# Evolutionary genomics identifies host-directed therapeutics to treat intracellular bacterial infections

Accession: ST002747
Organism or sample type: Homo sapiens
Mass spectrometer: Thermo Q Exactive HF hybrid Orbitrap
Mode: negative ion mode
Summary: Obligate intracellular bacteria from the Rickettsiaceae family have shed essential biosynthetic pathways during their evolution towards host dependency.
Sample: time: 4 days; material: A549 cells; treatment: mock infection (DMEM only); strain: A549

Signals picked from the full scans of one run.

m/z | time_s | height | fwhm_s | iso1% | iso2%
397.332 | 233 | 8.7e5 | 3 | 35 | -
802.309 | 233 | 3.6e5 | 3 | 38 | -
780.541 | 233 | 2.5e5 | 2 | - | -
283.257 | 233 | 1.9e5 | 8 | - | -
488.378 | 233 | 6.6e5 | 3 | 31 | -
729.179 | 233 | 2.1e5 | 3 | 54 | -
935.508 | 233 | 2.1e5 | 2 | - | -
677.392 | 233 | 1.8e5 | 17 | - | -
726.266 | 234 | 9.9e5 | 7 | 38 | -
704.452 | 234 | 9.3e5 | 7 | 39 | -
949.523 | 234 | 7.0e5 | 3 | 65 | 23
792.578 | 234 | 2.5e5 | 3 | - | -
952.496 | 234 | 2.2e5 | 2 | - | -
893.536 | 234 | 2.1e5 | 4 | - | -
780.574 | 234 | 1.9e5 | 6 | 46 | -
1031.526 | 234 | 1.8e5 | 3 | 63 | -
518.352 | 234 | 9.6e5 | 3 | 33 | -
634.346 | 234 | 3.6e5 | 20 | 39 | -
675.391 | 235 | 1.0e6 | 35 | 45 | -
562.225 | 235 | 5.1e5 | 3 | - | -
794.592 | 235 | 2.1e5 | 4 | - | -
459.327 | 235 | 4.2e5 | 4 | - | -
1169.718 | 235 | 2.6e5 | 4 | 66 | -
648.372 | 235 | 2.1e5 | 21 | - | -
232.924 | 235 | 2.0e5 | 3 | - | -
925.523 | 235 | 4.7e5 | 6 | 62 | -
901.548 | 235 | 2.8e5 | 5 | 68 | -
691.458 | 236 | 4.9e5 | 4 | 38 | -
588.404 | 236 | 4.0e5 | 4 | 54 | -
717.520 | 236 | 1.3e6 | 4 | 43 | 13
818.594 | 236 | 5.0e5 | 5 | 49 | -
905.520 | 236 | 3.0e5 | 5 | - | -
646.312 | 236 | 1.8e5 | 3 | - | -
625.415 | 237 | 4.4e5 | 4 | 44 | -
301.791 | 237 | 3.8e5 | 4 | - | -
740.524 | 237 | 3.2e5 | 4 | 41 | -
804.578 | 237 | 2.8e5 | 4 | 43 | -
641.415 | 237 | 4.9e5 | 5 | 47 | -
730.468 | 238 | 1.4e6 | 10 | - | -
465.431 | 238 | 4.3e5 | 3 | 47 | -
